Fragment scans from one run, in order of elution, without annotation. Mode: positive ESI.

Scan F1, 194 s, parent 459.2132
# m/z;rel_int
84.0803;28
86.0976;56
98.0589;33
120.0816;28
130.0885;35
251.0664;40
279.0666;135
293.0832;31
296.0638;32
311.0898;1000
312.0941;227
313.0953;33
321.0779;92
325.1033;72
326.1121;49
353.1029;756
354.1047;192
355.1108;60
456.2708;25

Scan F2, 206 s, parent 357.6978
# m/z;rel_int
86.0953;361
87.0424;404
89.0580;414
99.0470;370
134.0948;295
155.0674;248
188.0699;332
189.0402;357
196.0981;706
202.1074;414
204.0629;981
216.1198;342
233.0747;608
259.1146;423
261.1311;420
277.0954;342
282.1181;273
291.1356;241
303.1432;684
305.1576;1000
331.1753;426
347.1697;364
349.1469;238
349.1814;313

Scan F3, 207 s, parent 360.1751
# m/z;rel_int
99.0434;219
163.0352;212
164.0732;185
174.0955;188
180.1010;348
184.0737;221
191.0679;185
204.0615;1000
205.0932;207
206.0435;216
314.1392;659
358.1302;601
360.1736;459

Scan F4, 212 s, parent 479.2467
# m/z;rel_int
86.0963;58
173.0788;52
180.1003;234
188.0711;54
196.1001;52
217.1082;50
261.1288;106
271.1097;64
276.1600;53
303.1415;78
305.1592;121
306.1624;64
315.1653;60
329.1497;51
349.1827;228
350.1881;66
393.2086;161
395.1818;53
433.2108;53
437.2428;95
438.1772;76
476.2364;172
476.7451;157
477.2388;52
479.2437;1000

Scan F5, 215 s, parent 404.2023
# m/z;rel_int
69.0337;184
89.0588;162
99.0436;188
144.0429;178
166.0847;284
173.0807;172
180.0984;241
194.0893;164
200.1095;170
201.1132;198
206.1154;409
262.1215;155
279.1355;493
331.1724;188
347.1327;170
349.0687;162
349.1698;174
391.1916;288
402.2482;207
404.2034;1000

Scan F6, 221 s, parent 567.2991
# m/z;rel_int
73.0270;29
89.0594;45
111.0429;19
113.0574;34
116.0679;22
133.0861;74
137.0591;21
155.0693;25
177.1094;36
180.1050;44
217.1062;29
261.1265;36
262.0847;29
305.1546;66
349.1816;49
393.2079;111
420.1432;25
437.2366;60
438.2382;19
481.2602;30
525.2880;21
542.2876;21
547.2680;26
564.2936;153
564.7937;111
565.2838;68
565.7811;24
567.2971;1000

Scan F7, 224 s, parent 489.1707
# m/z;rel_int
168.1015;16
180.1014;52
201.1298;12
224.1164;20
225.1252;30
251.1286;11
303.1729;25
315.1476;79
316.1530;45
342.1393;22
347.1366;149
348.1402;54
360.0802;12
360.1276;375
361.1314;159
362.1279;35
367.1091;18
367.1666;976
368.1732;788
369.1768;147
376.1230;14
399.1399;14
400.1643;49
401.1688;22
427.1640;26
443.1651;74
444.1691;28
489.1702;1000

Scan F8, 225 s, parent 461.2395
# m/z;rel_int
126.0901;29
138.0912;15
139.0486;37
157.0608;107
158.0634;10
168.1021;15
180.1015;1000
181.1052;118
305.1850;14
384.1682;12

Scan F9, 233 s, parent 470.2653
# m/z;rel_int
83.0846;30
110.0706;23
124.0752;18
126.0900;59
152.0704;27
156.0759;31
166.0858;173
167.0894;24
178.0858;57
180.1006;65
194.0805;10
213.1382;15
271.1448;17
272.1517;27
285.1597;96
286.1656;19
303.1704;28
327.1707;16
343.1662;11
344.1722;89
345.1808;1000
346.1839;213
347.1865;32
470.2644;374

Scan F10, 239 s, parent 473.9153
# m/z;rel_int
89.0601;297
133.0857;406
135.0719;199
138.0863;207
145.1042;204
155.0646;214
166.0871;345
180.1028;1000
261.1227;219
330.1318;326
346.1313;231
347.1342;287
347.1657;312
349.1883;185
393.2067;316
394.2243;299
437.2365;630
438.2405;234
459.2150;195
471.2650;187
471.9110;219
473.9172;834

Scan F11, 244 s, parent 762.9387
# m/z;rel_int
89.0591;501
95.0468;85
99.0428;81
133.0861;1000
155.0692;122
175.0970;87
177.1124;417
180.1009;239
199.0952;87
221.1354;94
261.1287;214
287.1442;185
303.1673;105
305.1552;187
327.2020;81
331.1742;74
345.1511;65
349.1833;172
375.2022;122
393.2082;182
394.2186;67
437.2351;144
481.2592;269
525.2853;244
569.3118;182
593.3384;94
595.3270;66
613.3390;88

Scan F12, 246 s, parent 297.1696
# m/z;rel_int
83.0835;120
96.0791;84
110.0591;206
124.0763;140
125.0827;161
126.0898;239
136.0745;164
138.0931;55
162.9728;98
164.0698;256
166.0859;98
180.1017;186
211.1235;403
212.1292;148
213.1377;70
224.1259;121
225.1367;108
226.1414;53
227.1502;75
240.1557;63
265.1331;59
269.1254;119
270.1337;176
271.1432;209
272.1460;58
283.1462;100
285.1592;1000
286.1639;154

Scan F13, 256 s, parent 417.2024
# m/z;rel_int
83.0848;52
120.0778;33
126.0886;59
134.0947;39
160.0766;72
162.0907;47
166.0850;63
168.1013;44
176.1071;36
180.1024;209
192.1001;35
204.1028;73
218.0806;99
219.0882;72
220.0950;107
221.1035;51
232.0966;421
233.0974;60
250.1067;43
264.1212;45
274.1058;74
291.1116;31
292.1173;1000
293.1211;156
294.1314;31
344.1685;45
405.1129;31
417.2078;79

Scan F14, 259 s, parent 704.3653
# m/z;rel_int
180.1017;109
181.1059;22
277.1226;22
289.1164;24
291.1315;23
303.1698;30
343.1692;25
395.1803;20
412.1889;34
413.1893;22
437.1671;50
438.1807;51
454.2002;114
455.2021;105
456.2097;31
507.2599;266
508.2655;67
509.2661;40
510.2726;20
537.2711;44
579.2849;88
580.2877;254
581.2926;97
582.3007;21
593.3310;38
644.0145;39
702.3722;21
704.3663;1000

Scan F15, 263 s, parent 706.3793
# m/z;rel_int
101.0604;33
133.0867;33
180.1010;151
245.1430;34
273.1255;47
277.1168;48
291.1309;35
293.1847;36
301.1558;36
343.1547;51
357.1831;30
439.1915;74
456.2120;39
470.2805;29
578.2911;28
579.2805;40
580.3079;35
581.3005;181
582.2825;41
594.3411;35
644.0093;60
703.3881;83
704.3856;98
706.3805;1000

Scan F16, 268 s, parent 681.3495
# m/z;rel_int
124.0743;156
180.1008;83
192.1017;1000
193.1068;130
194.1167;161
204.1013;268
208.0978;196
218.0819;78
248.0937;125
264.0877;212
266.1021;573
268.1126;104
291.1660;86
301.1540;495
302.1582;109
317.1848;215
327.1706;200
331.1672;239
343.1658;286
344.1713;280
373.1760;105
385.1760;106
389.1701;351
391.1865;120
468.2481;100
538.2533;113
556.2637;173
593.3340;140

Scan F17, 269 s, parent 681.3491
# m/z;rel_int
124.0730;65
166.0865;117
192.1013;1000
193.1043;182
194.1180;181
204.1011;250
218.0783;86
220.0963;167
248.0921;100
264.0872;190
266.1012;706
267.1048;86
291.1682;106
301.1546;567
302.1563;89
303.1700;142
317.1840;168
318.1913;68
319.2015;100
327.1720;151
343.1649;264
344.1701;79
345.1784;74
389.1725;336
390.1745;100
391.1875;75
494.2587;80
556.2681;91

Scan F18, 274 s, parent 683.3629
# m/z;rel_int
126.0908;87
166.0854;68
168.1024;36
176.1071;47
192.1015;263
194.1172;271
195.1202;40
204.1010;226
220.0966;104
248.0920;44
264.0855;57
266.1018;1000
267.1047;176
268.1151;46
293.1840;56
301.1535;43
303.1703;365
304.1730;83
317.1845;41
319.2008;183
343.1638;65
345.1792;49
389.1700;54
391.1856;157
392.1933;36
470.2673;44
494.2652;39
595.3511;35

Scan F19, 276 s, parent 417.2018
# m/z;rel_int
83.0843;55
108.0788;29
126.0905;109
127.0348;35
134.0946;104
168.1034;31
176.1078;38
177.0545;35
178.0874;50
180.1011;33
190.0863;43
213.1606;32
214.0851;52
218.0802;43
220.0954;50
232.0967;511
233.1047;68
246.1052;32
250.1110;49
256.0963;34
264.1227;41
274.1084;66
277.0873;40
292.1187;1000
293.1218;97
344.1693;39
417.1993;86

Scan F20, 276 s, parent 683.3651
# m/z;rel_int
126.0917;78
166.0870;70
180.1022;58
192.1012;600
193.1049;116
194.1174;320
204.1019;189
220.0959;146
232.0971;101
248.0923;84
264.0851;154
266.1021;1000
267.1058;153
268.1170;125
291.1705;77
293.1855;115
301.1556;145
303.1707;289
304.1724;80
317.1832;151
318.1919;61
319.2003;161
343.1634;118
344.1719;110
389.1690;134
391.1842;178
494.2634;57
631.3505;63

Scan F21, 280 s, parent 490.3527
# m/z;rel_int
121.0635;93
122.0993;55
142.9373;46
147.0818;78
147.1143;109
161.0968;55
161.1324;448
163.1146;54
164.1051;48
165.0892;83
178.1223;58
215.1751;46
227.1441;50
255.2106;207
273.2211;646
274.2254;174
371.2558;61
383.2966;421
384.3031;125
412.3181;301
413.3219;135
417.1695;63
430.3326;1000
431.3330;357
432.3406;93
472.3482;176
488.3076;52
490.3542;535

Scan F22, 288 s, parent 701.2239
# m/z;rel_int
223.0596;1000
224.0659;105
290.0978;63
292.1190;47
303.1718;47
304.1712;39
337.1057;46
343.1652;254
344.1655;74
357.0963;52
363.0849;48
415.1871;54
453.1633;47
454.1790;56
455.1753;153
467.2365;79
468.2507;41
499.1436;49
577.1713;85
578.1667;81
578.2492;153
579.2469;97
580.2515;56
591.3191;137
592.3219;41
593.3334;90
644.0122;69
665.2084;42

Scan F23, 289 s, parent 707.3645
# m/z;rel_int
290.1011;90
291.1056;50
292.1169;88
343.1647;116
344.1734;292
345.1791;68
382.1534;45
383.1582;46
412.1651;41
437.1722;55
454.1727;55
455.1831;376
456.1861;324
457.1904;87
468.2501;118
469.2563;112
470.2621;122
579.2579;80
580.2654;1000
581.2667;419
582.2706;97
593.3328;423
594.3383;193
595.3495;225
596.3516;88
704.3367;44
705.3480;583
707.3573;73

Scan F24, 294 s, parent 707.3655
# m/z;rel_int
180.1021;109
290.1014;262
291.1051;116
292.1191;327
343.1198;219
343.1684;125
344.1177;94
344.1729;218
345.1779;112
415.1862;109
417.1991;109
439.1903;136
455.1846;418
456.1882;337
457.1941;225
468.2489;95
470.2611;194
471.2741;115
580.2644;1000
581.2694;420
582.2822;367
583.2820;123
593.3378;322
594.3342;136
595.3494;485
596.3542;204
705.3470;675
707.3653;661

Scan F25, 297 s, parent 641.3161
# m/z;rel_int
180.1017;137
223.1085;50
224.0878;82
289.1454;45
301.1224;57
301.1558;407
302.1579;121
303.1336;65
303.1644;74
305.1899;61
329.1475;115
356.2050;45
413.1775;75
429.1654;443
430.1703;156
431.1801;301
432.1880;46
498.2327;56
516.2363;1000
517.2366;271
518.2397;68

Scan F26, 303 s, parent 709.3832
# m/z;rel_int
126.0899;38
180.1031;35
257.1664;32
290.1013;94
291.1147;36
292.1168;1000
293.1209;173
294.1218;55
296.1334;33
343.1656;139
344.1701;162
345.1747;84
417.2063;152
418.2082;51
468.2558;68
469.2574;104
470.2632;82
471.2698;44
593.3313;244
594.3373;163
595.3494;167
596.3532;52
706.3535;29

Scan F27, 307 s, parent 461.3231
# m/z;rel_int
103.0383;27
109.1013;26
123.0816;30
133.0970;27
137.0917;27
162.1122;1000
163.1137;75
173.1300;37
219.1021;28
235.1275;36
237.1479;42
241.1560;27
256.1349;45
269.1858;40
298.1429;40
316.1599;51
345.1757;30
400.1800;136
401.1861;29
421.2206;28
445.2568;27
461.3251;100

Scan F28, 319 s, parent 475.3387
# m/z;rel_int
80.9464;24
93.0691;23
105.0708;26
136.0783;22
159.1184;27
180.0999;33
187.1453;23
259.0918;21
367.1519;21
395.2264;208
396.2296;58
413.2364;190
414.2441;52
431.2464;160
432.2480;55
449.2562;112
450.2576;45
467.2682;57
468.2762;27
472.2996;53
473.2742;37
473.3235;187
475.3405;1000

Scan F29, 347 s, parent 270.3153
# m/z;rel_int
85.1006;62
102.1286;77
158.1898;71
186.2214;658
187.2224;45
270.3158;1000

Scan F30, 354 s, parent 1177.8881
# m/z;rel_int
195.1373;15
215.1792;13
243.2104;14
321.2579;15
339.2683;112
340.2717;27
357.2791;1000
357.8159;14
358.2822;468
359.2852;59
375.2892;329
376.2926;88
377.2953;11
393.2997;37
394.3033;10
767.5827;56
768.5864;30
785.5933;269
786.5967;151
787.6002;40

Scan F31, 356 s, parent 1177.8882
# m/z;rel_int
339.2683;64
340.2719;15
355.2631;11
357.2791;1000
358.2824;254
359.2858;34
373.2743;17
375.2892;159
376.2926;43
393.2998;15
767.5832;22
768.5855;10
785.5925;101
786.5959;52
787.6001;14

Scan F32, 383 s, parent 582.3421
# m/z;rel_int
128.9542;37
161.1311;47
162.0544;1000
163.0579;58
190.0484;251
191.0515;36
208.0603;580
321.2643;37
357.2796;140
579.3535;36

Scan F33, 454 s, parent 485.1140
# m/z;rel_int
119.0858;45
128.9521;71
225.0574;53
263.0504;107
319.1080;245
375.1709;252
485.1123;1000

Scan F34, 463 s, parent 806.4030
# m/z;rel_int
384.1799;47
645.3064;35
806.3993;1000

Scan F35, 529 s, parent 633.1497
# m/z;rel_int
73.0464;25
167.0558;15
207.0306;15
223.0616;63
224.0640;43
225.0586;41
227.0374;21
266.9979;40
267.9971;18
268.9945;25
281.0469;21
283.0505;29
284.0473;17
285.0079;28
286.0088;37
287.0080;42
299.0621;41
300.0580;26
301.0587;25
343.0136;27
355.0691;46
356.0711;64
357.0708;103
358.0699;33
361.0245;24
371.0988;18
373.0997;29
633.1504;1000

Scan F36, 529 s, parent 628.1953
# m/z;rel_int
73.0469;113
149.0426;90
207.0320;87
223.0632;442
224.0647;111
225.0432;204
226.0434;57
266.9999;280
281.0531;244
282.0540;61
285.0099;343
286.0103;58
287.0046;63
297.0789;64
299.0628;344
300.0610;96
301.0591;57
341.0183;185
342.0177;55
355.0698;1000
356.0690;458
357.0679;223
359.0306;247
360.0285;71
371.1013;232
372.0987;60
429.0846;67
625.3931;130

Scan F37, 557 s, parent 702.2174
# m/z;rel_int
73.0458;61
207.0334;96
223.0631;425
224.0664;105
225.0451;109
266.9975;116
281.0504;177
282.0502;84
283.0469;60
285.0074;137
297.0820;136
299.0625;224
300.0605;85
301.0600;84
341.0168;198
342.0184;154
355.0698;1000
356.0708;249
357.0674;209
358.0697;62
359.0279;243
360.0275;122
361.0284;76
371.1004;242
373.0882;62
401.3020;56
429.0896;215
430.0995;70

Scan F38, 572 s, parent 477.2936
# m/z;rel_int
80.9456;48
91.0555;77
147.1138;87
184.8884;54
251.0432;56
253.0421;1000
254.0456;76
309.1054;608
365.1685;258
366.1678;82
461.2557;47

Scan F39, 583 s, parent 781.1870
# m/z;rel_int
73.0445;15
80.9486;10
223.0653;17
224.0637;15
225.0509;13
281.0510;19
283.0499;16
284.8125;10
299.0723;15
301.0650;13
341.0185;10
343.0111;11
355.0689;59
356.0741;40
357.0727;36
358.0598;13
359.0333;31
371.1005;10
372.1034;11
373.0982;18
781.1887;1000

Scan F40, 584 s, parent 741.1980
# m/z;rel_int
73.0461;245
147.0652;331
148.0644;115
149.0446;420
167.0550;227
207.0311;113
221.0838;374
225.0403;305
239.0957;281
281.0504;703
282.0498;210
283.0493;230
285.0103;133
299.0620;1000
300.0609;301
301.0620;239
326.9635;259
341.0193;537
342.0201;142
344.9772;137
355.0721;236
359.0283;610
360.0272;109
361.0301;209
415.0391;266
416.0343;204
417.0366;108
429.0861;150

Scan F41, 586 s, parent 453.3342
# m/z;rel_int
184.8866;87
187.0366;1000
188.0384;115
205.0462;47
453.3329;135

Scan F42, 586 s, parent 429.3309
# m/z;rel_int
165.0518;45
181.0853;56
184.8894;100
427.3050;82
429.3325;1000

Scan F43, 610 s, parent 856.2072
# m/z;rel_int
216.9249;33
223.0640;43
224.0632;24
281.0495;28
283.0497;33
285.0037;44
299.0651;47
302.0564;26
341.0163;29
342.7714;29
355.0694;82
356.0722;62
357.0669;132
358.0696;50
371.0968;33
372.0993;23
373.1084;41
431.0836;37
447.1145;22
856.2094;1000

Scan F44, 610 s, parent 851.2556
# m/z;rel_int
147.0672;58
149.0444;73
223.0625;172
267.0016;124
281.0506;130
283.0503;57
285.0104;102
287.0053;62
297.0820;134
298.0826;60
299.0627;263
300.0609;56
341.0174;251
342.0120;45
343.0109;60
355.0705;1000
356.0699;276
357.0690;152
358.0697;52
359.0287;163
371.1016;277
372.1004;111
373.0924;81
415.0367;54
429.0868;168
430.0839;107
431.0887;56
445.1245;111

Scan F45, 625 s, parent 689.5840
# m/z;rel_int
90.9764;21
158.9622;24
208.8908;23
216.9208;37
226.9505;24
242.8489;21
321.2396;1000
322.2440;300
323.2484;38
352.8043;22
686.4385;33
689.5839;876

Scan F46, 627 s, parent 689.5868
# m/z;rel_int
90.9772;38
158.9655;17
198.8596;19
216.9211;45
321.2411;1000
322.2428;188
323.2465;17
343.2150;19
369.3473;32
520.2656;15
686.4445;21
689.5830;855

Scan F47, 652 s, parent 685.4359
# m/z;rel_int
90.9763;8
158.9623;6
216.9204;13
226.9478;9
685.4371;1000

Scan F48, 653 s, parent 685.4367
# m/z;rel_int
685.4368;1000

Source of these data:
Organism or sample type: Homo sapiens
Acquired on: maXis
Preparation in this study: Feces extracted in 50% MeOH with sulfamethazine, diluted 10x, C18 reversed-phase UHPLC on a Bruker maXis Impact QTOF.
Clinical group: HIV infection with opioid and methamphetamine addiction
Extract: 50% methanol
Material: feces
Method: C18 RP-UHPLC, Bruker maXis Impact
Treatment: no buffer
Title: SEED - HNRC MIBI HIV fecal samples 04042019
